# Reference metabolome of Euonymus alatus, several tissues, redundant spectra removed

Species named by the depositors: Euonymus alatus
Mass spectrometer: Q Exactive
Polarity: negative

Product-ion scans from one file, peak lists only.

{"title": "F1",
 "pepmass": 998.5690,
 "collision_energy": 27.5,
 "msms": [[70.098, 999], [277.217, 604], [528.372, 450], [278.223, 435], [744.358, 433], [339.209, 428], [152.997, 422], [380.470, 419], [787.849, 407], [127.171, 388], [119.136, 375]]}

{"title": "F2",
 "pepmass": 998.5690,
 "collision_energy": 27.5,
 "msms": [[69.950, 999], [630.503, 248], [95.911, 224], [278.105, 224], [413.112, 212], [277.323, 210], [108.990, 208], [401.851, 204], [207.919, 197]]}

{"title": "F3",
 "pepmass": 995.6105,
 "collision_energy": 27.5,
 "msms": [[279.233, 999], [476.278, 467], [78.959, 81], [280.236, 58], [477.281, 39], [214.049, 25], [140.012, 20], [152.996, 12], [196.038, 10]]}

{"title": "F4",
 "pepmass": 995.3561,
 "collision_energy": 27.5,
 "msms": [[473.145, 999], [221.097, 265], [195.081, 178], [223.113, 138], [249.092, 128], [93.035, 104], [474.149, 93], [119.050, 88], [143.050, 35], [163.040, 35], [219.081, 29], [248.084, 27], [71.014, 26], [147.045, 25]]}

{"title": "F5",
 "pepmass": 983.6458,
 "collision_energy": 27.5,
 "msms": [[469.332, 999], [470.335, 120], [423.327, 30], [369.279, 11]]}

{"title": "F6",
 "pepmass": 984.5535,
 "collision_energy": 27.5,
 "msms": [[925.091, 999], [131.917, 930], [106.865, 907], [184.093, 839]]}

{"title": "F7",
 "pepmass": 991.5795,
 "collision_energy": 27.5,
 "msms": [[277.217, 999], [474.263, 587], [78.959, 163], [278.221, 58], [475.266, 46], [214.049, 33], [140.012, 26], [152.996, 23], [171.006, 19], [196.037, 12]]}

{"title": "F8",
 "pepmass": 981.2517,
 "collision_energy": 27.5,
 "msms": [[595.130, 999], [300.027, 840], [271.025, 422], [255.030, 200], [301.033, 110], [596.133, 110], [243.030, 63], [151.004, 44], [272.029, 33], [178.999, 24], [227.036, 17], [299.020, 14], [226.027, 13], [254.022, 13]]}

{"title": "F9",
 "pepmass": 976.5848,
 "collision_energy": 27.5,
 "msms": [[124.123, 999], [263.680, 984], [142.826, 902], [68.694, 844]]}

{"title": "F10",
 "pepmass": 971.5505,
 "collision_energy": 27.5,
 "msms": [[277.217, 999], [397.135, 368], [71.001, 222], [971.552, 197], [71.014, 133], [235.082, 132], [314.903, 117], [824.954, 116], [585.287, 112], [70.998, 109], [745.209, 106], [528.041, 105], [253.765, 101], [170.818, 94]]}

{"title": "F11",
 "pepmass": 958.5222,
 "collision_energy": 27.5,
 "msms": [[256.967, 999], [482.397, 981], [190.910, 879], [110.902, 780]]}

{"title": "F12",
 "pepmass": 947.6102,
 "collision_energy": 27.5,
 "msms": [[255.233, 999], [452.278, 815], [78.959, 208], [196.038, 93], [453.282, 77], [140.012, 57], [256.236, 57], [214.049, 20], [152.996, 16]]}

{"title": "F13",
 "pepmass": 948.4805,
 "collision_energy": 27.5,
 "msms": [[70.773, 999], [277.218, 475], [243.628, 415], [343.977, 387], [86.453, 370], [80.002, 366], [70.142, 333], [74.280, 326], [69.223, 315]]}

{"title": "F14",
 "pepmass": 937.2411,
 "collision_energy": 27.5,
 "msms": [[463.088, 999], [473.145, 695], [300.027, 660], [195.081, 422], [271.025, 302], [301.035, 268], [255.030, 149], [119.050, 148], [223.113, 142], [464.091, 100], [163.040, 83], [147.045, 82], [474.149, 74], [151.004, 65]]}

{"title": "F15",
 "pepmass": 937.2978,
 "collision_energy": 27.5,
 "msms": [[463.088, 999], [300.027, 727], [473.145, 448], [301.035, 320], [271.025, 317], [195.081, 313], [255.030, 153], [464.091, 122], [119.050, 116], [223.113, 94], [151.004, 76], [474.148, 64], [163.040, 60], [147.045, 52]]}

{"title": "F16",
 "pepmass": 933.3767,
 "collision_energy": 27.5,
 "msms": [[473.145, 999], [221.097, 257], [195.081, 177], [223.113, 133], [249.092, 128], [474.149, 120], [93.035, 98], [119.050, 71], [143.050, 39], [163.040, 33], [311.093, 33], [219.082, 31], [248.084, 27], [147.045, 26]]}

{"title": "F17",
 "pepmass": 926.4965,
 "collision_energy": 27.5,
 "msms": [[266.272, 999], [861.487, 974], [229.143, 951], [236.255, 891], [688.647, 891]]}

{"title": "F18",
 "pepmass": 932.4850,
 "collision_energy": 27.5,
 "msms": [[211.134, 999], [212.137, 918], [71.014, 735], [320.936, 541], [387.208, 522], [140.137, 517], [72.937, 469]]}

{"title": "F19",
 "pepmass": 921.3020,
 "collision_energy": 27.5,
 "msms": [[447.093, 999], [473.145, 688], [300.027, 564], [301.035, 443], [119.050, 334], [271.025, 273], [163.040, 210], [267.102, 196], [255.030, 140], [448.097, 123], [151.004, 105], [223.113, 99], [147.045, 94], [474.148, 93]]}

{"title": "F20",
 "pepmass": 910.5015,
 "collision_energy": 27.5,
 "msms": [[208.769, 999], [116.929, 851], [362.981, 830], [228.741, 814], [261.165, 801]]}

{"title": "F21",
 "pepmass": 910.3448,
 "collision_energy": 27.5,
 "msms": [[637.249, 999], [638.252, 196], [605.219, 117], [535.181, 106], [476.168, 69], [517.224, 42], [477.176, 41], [128.036, 37], [272.090, 34], [291.197, 32], [143.046, 31], [491.192, 26], [458.209, 25], [606.227, 25]]}

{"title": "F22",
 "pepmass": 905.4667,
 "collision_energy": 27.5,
 "msms": [[211.134, 999], [397.135, 679], [277.218, 664], [905.471, 414], [675.366, 128], [86.988, 111], [101.025, 108], [385.429, 105], [379.801, 101]]}

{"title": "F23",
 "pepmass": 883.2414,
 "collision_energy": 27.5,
 "msms": [[593.151, 999], [299.020, 499], [301.035, 410], [245.093, 292], [271.025, 258], [446.085, 170], [594.154, 164], [447.093, 132], [74.025, 124], [203.083, 123], [300.025, 82], [116.051, 49], [255.030, 40], [98.025, 37]]}

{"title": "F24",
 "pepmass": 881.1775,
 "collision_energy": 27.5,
 "msms": [[433.077, 999], [300.027, 829], [271.025, 373], [301.034, 215], [255.030, 181], [434.080, 106], [447.094, 62], [151.004, 57], [243.030, 50], [227.035, 31], [284.032, 27], [272.029, 26], [178.998, 22], [256.035, 15]]}

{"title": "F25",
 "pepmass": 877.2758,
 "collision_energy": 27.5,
 "msms": [[447.093, 999], [300.027, 590], [301.035, 461], [271.025, 243], [150.032, 175], [597.197, 159], [165.056, 156], [255.030, 146], [448.096, 120], [151.004, 106], [877.276, 105], [255.105, 61], [383.112, 58], [178.998, 48]]}

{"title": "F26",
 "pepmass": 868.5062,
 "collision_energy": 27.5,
 "msms": [[61.988, 999]]}

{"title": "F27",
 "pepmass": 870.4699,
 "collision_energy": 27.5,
 "msms": [[61.988, 999]]}

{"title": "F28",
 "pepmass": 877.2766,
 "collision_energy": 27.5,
 "msms": [[447.093, 999], [300.028, 548], [301.035, 480], [271.025, 271], [255.030, 149], [448.096, 129], [597.197, 105], [165.056, 102], [255.106, 102], [150.032, 99], [151.004, 97], [877.277, 62], [178.999, 49], [429.121, 40]]}

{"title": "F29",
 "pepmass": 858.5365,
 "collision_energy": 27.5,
 "msms": [[84.009, 999], [277.217, 508], [82.954, 270], [84.951, 117], [70.098, 103], [61.988, 102], [278.221, 44], [236.014, 32], [796.865, 32], [656.676, 29], [483.562, 28], [539.242, 28], [205.822, 27], [396.903, 27]]}

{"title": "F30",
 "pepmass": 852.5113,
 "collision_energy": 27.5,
 "msms": [[61.988, 999]]}

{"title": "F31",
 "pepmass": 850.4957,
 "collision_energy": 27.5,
 "msms": [[61.988, 999], [69.902, 10]]}

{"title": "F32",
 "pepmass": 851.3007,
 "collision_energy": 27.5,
 "msms": [[421.081, 999], [80.965, 343], [225.007, 129], [94.981, 107], [422.084, 97], [79.957, 72], [121.030, 68], [164.986, 61], [299.044, 58], [71.014, 57], [78.986, 41], [152.986, 36], [148.991, 34], [101.024, 33]]}

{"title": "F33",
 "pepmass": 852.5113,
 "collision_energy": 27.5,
 "msms": [[61.988, 999]]}

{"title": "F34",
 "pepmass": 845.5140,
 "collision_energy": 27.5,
 "msms": [[61.988, 999], [782.518, 42], [783.518, 15]]}

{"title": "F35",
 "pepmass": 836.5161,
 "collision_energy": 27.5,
 "msms": [[61.988, 999]]}

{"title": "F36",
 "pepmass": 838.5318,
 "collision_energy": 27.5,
 "msms": [[61.988, 999]]}

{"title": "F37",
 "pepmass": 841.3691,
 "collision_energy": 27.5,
 "msms": [[116.929, 999], [99.926, 125], [117.929, 51], [117.019, 30], [73.029, 19], [116.972, 18], [61.988, 16]]}

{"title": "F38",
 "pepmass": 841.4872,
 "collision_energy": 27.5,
 "msms": [[61.988, 999], [277.217, 337], [80.965, 280], [401.974, 262], [758.197, 244], [582.963, 227], [644.342, 208], [246.907, 200], [439.945, 200], [194.851, 199], [654.434, 195]]}

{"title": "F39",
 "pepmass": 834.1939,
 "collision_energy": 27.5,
 "msms": [[299.020, 999], [771.199, 639], [271.025, 489], [462.080, 213], [300.025, 184], [772.203, 157], [301.034, 89], [272.028, 57], [61.988, 46], [609.144, 46], [463.085, 45], [151.004, 44], [119.050, 39], [243.030, 26]]}

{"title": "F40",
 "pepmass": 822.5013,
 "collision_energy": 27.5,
 "msms": [[61.988, 999]]}

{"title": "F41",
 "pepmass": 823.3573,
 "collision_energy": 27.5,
 "msms": [[116.929, 999], [99.926, 503], [115.921, 498], [183.139, 148], [787.335, 136], [823.358, 134], [723.430, 127], [96.960, 114], [277.217, 107], [61.988, 96], [367.085, 55], [117.929, 53], [71.014, 51], [318.006, 44]]}

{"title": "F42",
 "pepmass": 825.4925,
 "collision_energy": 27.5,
 "msms": [[61.988, 999], [277.219, 350], [731.615, 216], [247.191, 173], [355.803, 171], [187.965, 164], [238.205, 158]]}

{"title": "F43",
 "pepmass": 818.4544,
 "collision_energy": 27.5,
 "msms": [[61.988, 999]]}

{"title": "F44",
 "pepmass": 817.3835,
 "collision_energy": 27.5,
 "msms": [[59.014, 999], [141.017, 514], [397.135, 116], [61.988, 75], [277.217, 61], [80.965, 57], [437.127, 47], [359.220, 41], [415.147, 29], [71.014, 28], [419.119, 26], [142.051, 23], [89.025, 19], [697.349, 17]]}

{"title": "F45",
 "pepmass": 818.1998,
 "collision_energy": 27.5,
 "msms": [[61.988, 999], [593.151, 365], [283.025, 291], [284.032, 199], [255.030, 161], [285.040, 132], [755.204, 118], [594.155, 66], [446.085, 48], [227.035, 38], [756.209, 27], [256.034, 16], [151.004, 11], [447.094, 11]]}

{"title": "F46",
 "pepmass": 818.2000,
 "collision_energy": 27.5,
 "msms": [[61.988, 999], [593.151, 388], [283.025, 269], [284.032, 193], [255.030, 156], [755.203, 102], [594.154, 63], [285.039, 59], [227.035, 40], [446.087, 32], [756.206, 18], [256.034, 17], [151.004, 13]]}

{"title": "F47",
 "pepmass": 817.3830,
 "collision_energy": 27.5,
 "msms": [[59.014, 999], [141.017, 500], [61.988, 205], [397.134, 102], [277.217, 64], [437.128, 40], [359.221, 39], [142.051, 35], [415.147, 33], [419.120, 26], [96.993, 22], [71.014, 21], [89.025, 20], [469.067, 20]]}

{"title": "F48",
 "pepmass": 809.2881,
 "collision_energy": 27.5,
 "msms": [[59.014, 999], [61.988, 34], [121.030, 34], [69.919, 27], [71.014, 13], [60.017, 10], [96.960, 10]]}

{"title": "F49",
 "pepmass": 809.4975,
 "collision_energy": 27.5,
 "msms": [[277.216, 999], [70.996, 986], [61.988, 554], [381.280, 500], [485.130, 460], [83.107, 450]]}

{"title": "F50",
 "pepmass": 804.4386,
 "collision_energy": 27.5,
 "msms": [[61.988, 999]]}

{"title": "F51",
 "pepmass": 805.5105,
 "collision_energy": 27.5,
 "msms": [[291.197, 999], [292.200, 112], [111.082, 75], [195.139, 59], [277.217, 58], [61.988, 24], [59.014, 20], [247.207, 19], [177.128, 17], [179.108, 16], [167.108, 15], [95.050, 13], [57.034, 12], [253.093, 10]]}

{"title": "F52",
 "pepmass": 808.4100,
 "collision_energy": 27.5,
 "msms": [[61.988, 999], [183.139, 296], [723.432, 241], [277.217, 87], [724.437, 70], [808.411, 65], [59.014, 41], [249.111, 32], [71.014, 18], [82.954, 16], [184.142, 16], [227.127, 16], [101.025, 13], [253.091, 12]]}

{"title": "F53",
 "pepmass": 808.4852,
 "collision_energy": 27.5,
 "msms": [[61.988, 999]]}

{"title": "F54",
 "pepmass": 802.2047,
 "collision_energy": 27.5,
 "msms": [[61.988, 999], [283.025, 230], [593.151, 197], [284.032, 174], [739.209, 156], [255.030, 145], [285.040, 89], [430.091, 43], [594.153, 39], [227.035, 37], [740.211, 32], [256.034, 16], [431.097, 13]]}

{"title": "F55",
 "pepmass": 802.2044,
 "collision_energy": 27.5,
 "msms": [[593.151, 999], [284.032, 799], [283.025, 745], [61.988, 690], [739.209, 645], [255.030, 568], [285.040, 539], [594.155, 157], [227.035, 152], [740.213, 138], [430.091, 110], [256.034, 66], [151.004, 58], [59.014, 44]]}

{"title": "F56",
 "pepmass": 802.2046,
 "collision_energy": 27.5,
 "msms": [[285.040, 999], [61.988, 549], [739.209, 505], [431.098, 159], [740.211, 119], [593.151, 116], [286.044, 89], [255.029, 64], [283.024, 52], [284.033, 47], [227.035, 39], [257.045, 32], [169.066, 31], [229.051, 31]]}

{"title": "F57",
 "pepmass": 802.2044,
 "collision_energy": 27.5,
 "msms": [[593.151, 999], [284.032, 769], [283.025, 742], [61.988, 703], [739.209, 644], [255.030, 582], [285.040, 556], [227.035, 179], [740.213, 173], [594.154, 162], [430.090, 107], [256.033, 65], [59.014, 62], [151.004, 47]]}

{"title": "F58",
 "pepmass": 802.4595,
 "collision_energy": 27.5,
 "msms": [[61.988, 999]]}

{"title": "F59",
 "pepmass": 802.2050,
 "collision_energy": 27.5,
 "msms": [[61.988, 999], [283.025, 215], [593.151, 214], [284.032, 166], [739.209, 152], [255.030, 136], [285.040, 47], [594.154, 41], [227.035, 38], [430.090, 36], [740.211, 31], [256.035, 16], [151.004, 13]]}

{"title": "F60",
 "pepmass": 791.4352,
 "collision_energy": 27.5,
 "msms": [[277.217, 999], [209.118, 708], [61.988, 567], [770.184, 156], [168.202, 117]]}

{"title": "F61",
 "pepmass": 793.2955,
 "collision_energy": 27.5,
 "msms": [[116.929, 999], [99.926, 119], [117.019, 99], [117.929, 65], [73.029, 57], [116.973, 44]]}

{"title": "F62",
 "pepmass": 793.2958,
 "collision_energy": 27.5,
 "msms": [[116.929, 999], [117.019, 200], [73.029, 121], [99.926, 114], [117.929, 57], [116.972, 26], [99.009, 19]]}

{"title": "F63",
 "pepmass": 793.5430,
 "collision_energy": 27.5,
 "msms": [[61.988, 999]]}

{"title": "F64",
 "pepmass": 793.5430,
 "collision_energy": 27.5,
 "msms": [[61.988, 999]]}

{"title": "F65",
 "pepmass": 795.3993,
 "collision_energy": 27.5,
 "msms": [[59.014, 999], [141.017, 517], [397.135, 86], [255.233, 69], [337.237, 40], [89.025, 30], [437.130, 30], [71.014, 24], [675.362, 24], [61.988, 23], [277.218, 23], [419.117, 23], [101.024, 19], [415.146, 15]]}

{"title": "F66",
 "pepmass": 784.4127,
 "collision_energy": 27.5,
 "msms": [[61.988, 999], [277.216, 16], [209.119, 13]]}

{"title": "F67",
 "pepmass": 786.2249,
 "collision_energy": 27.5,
 "msms": [[61.988, 999], [143.991, 147], [704.226, 50], [59.014, 41], [705.218, 22], [701.251, 21], [277.218, 20], [99.009, 16], [555.192, 13], [71.014, 12], [142.999, 12]]}

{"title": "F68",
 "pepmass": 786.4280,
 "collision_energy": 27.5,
 "msms": [[61.988, 999]]}

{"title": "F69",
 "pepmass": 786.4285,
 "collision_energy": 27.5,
 "msms": [[61.988, 999]]}

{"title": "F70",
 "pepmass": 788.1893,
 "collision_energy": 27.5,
 "msms": [[61.988, 999], [563.141, 483], [283.025, 454], [725.193, 298], [284.032, 249], [255.030, 245], [285.040, 219], [446.085, 82], [564.144, 80], [726.196, 62], [227.034, 49], [256.035, 21], [286.044, 16], [447.090, 12]]}

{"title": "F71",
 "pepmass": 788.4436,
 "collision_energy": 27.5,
 "msms": [[61.988, 999]]}

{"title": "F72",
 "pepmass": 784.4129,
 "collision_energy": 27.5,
 "msms": [[61.988, 999], [209.118, 13], [277.217, 13]]}

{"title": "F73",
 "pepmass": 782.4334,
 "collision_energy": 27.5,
 "msms": [[61.988, 999]]}

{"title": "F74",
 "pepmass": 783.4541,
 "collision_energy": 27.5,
 "msms": [[277.217, 999], [209.118, 642], [227.129, 117], [278.221, 114], [253.092, 101], [61.988, 84], [210.121, 50], [59.014, 41], [83.050, 39], [235.082, 32], [71.014, 29], [163.113, 28], [101.025, 24], [161.046, 24]]}

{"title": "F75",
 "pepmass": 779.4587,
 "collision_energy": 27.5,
 "msms": [[223.134, 999], [277.217, 888], [59.014, 232], [459.223, 152], [253.093, 94], [61.988, 92], [205.124, 90], [195.139, 89], [278.221, 87], [224.137, 72], [235.082, 51], [179.144, 39], [71.014, 31], [89.024, 25]]}

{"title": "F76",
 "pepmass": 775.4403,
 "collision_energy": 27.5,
 "msms": [[61.988, 999], [277.219, 221], [211.134, 190], [399.721, 190], [139.020, 179], [222.212, 168], [74.887, 156], [78.067, 136]]}

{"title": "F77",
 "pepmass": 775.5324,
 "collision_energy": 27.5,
 "msms": [[61.988, 999]]}

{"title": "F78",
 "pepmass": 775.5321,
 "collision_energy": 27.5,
 "msms": [[61.988, 999]]}

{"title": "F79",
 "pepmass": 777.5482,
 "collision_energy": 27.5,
 "msms": [[61.988, 999]]}

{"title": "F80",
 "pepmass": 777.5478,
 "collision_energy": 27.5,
 "msms": [[61.988, 999]]}

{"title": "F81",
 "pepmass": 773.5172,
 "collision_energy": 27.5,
 "msms": [[61.988, 999]]}

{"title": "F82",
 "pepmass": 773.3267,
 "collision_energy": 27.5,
 "msms": [[96.960, 999], [78.959, 80], [79.957, 35]]}

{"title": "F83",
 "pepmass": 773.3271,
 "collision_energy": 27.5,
 "msms": [[96.960, 999], [78.959, 95], [79.957, 33]]}

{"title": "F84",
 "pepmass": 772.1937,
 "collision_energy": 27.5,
 "msms": [[61.988, 999], [283.025, 398], [709.198, 368], [563.141, 311], [255.030, 206], [284.032, 199], [385.114, 172], [285.040, 142], [267.072, 101], [710.201, 90], [430.090, 83], [564.141, 57], [113.024, 51], [227.035, 48]]}

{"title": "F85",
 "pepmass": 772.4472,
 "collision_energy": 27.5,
 "msms": [[61.988, 999], [78.959, 10]]}

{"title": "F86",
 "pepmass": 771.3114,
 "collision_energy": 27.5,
 "msms": [[116.929, 999], [99.926, 120], [117.019, 105], [73.029, 56], [117.929, 56], [116.972, 40]]}

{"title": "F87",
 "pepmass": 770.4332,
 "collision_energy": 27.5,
 "msms": [[61.988, 999]]}

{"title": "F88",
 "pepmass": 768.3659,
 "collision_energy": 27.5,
 "msms": [[61.988, 999]]}

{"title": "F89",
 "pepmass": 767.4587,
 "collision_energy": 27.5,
 "msms": [[211.134, 999], [277.217, 513], [59.014, 121], [212.137, 71], [253.093, 61], [447.224, 61], [183.139, 59], [278.220, 54], [61.988, 29], [71.014, 19], [101.024, 16], [89.025, 15], [235.082, 14], [429.212, 14]]}

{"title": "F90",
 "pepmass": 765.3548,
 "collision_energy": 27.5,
 "msms": [[88.988, 999], [60.993, 191], [89.024, 168], [88.004, 41], [87.009, 15], [89.992, 11]]}

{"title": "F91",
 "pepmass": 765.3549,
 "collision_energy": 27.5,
 "msms": [[88.988, 999], [60.993, 176], [89.024, 123], [88.004, 37], [89.991, 12], [87.009, 11], [397.136, 10]]}
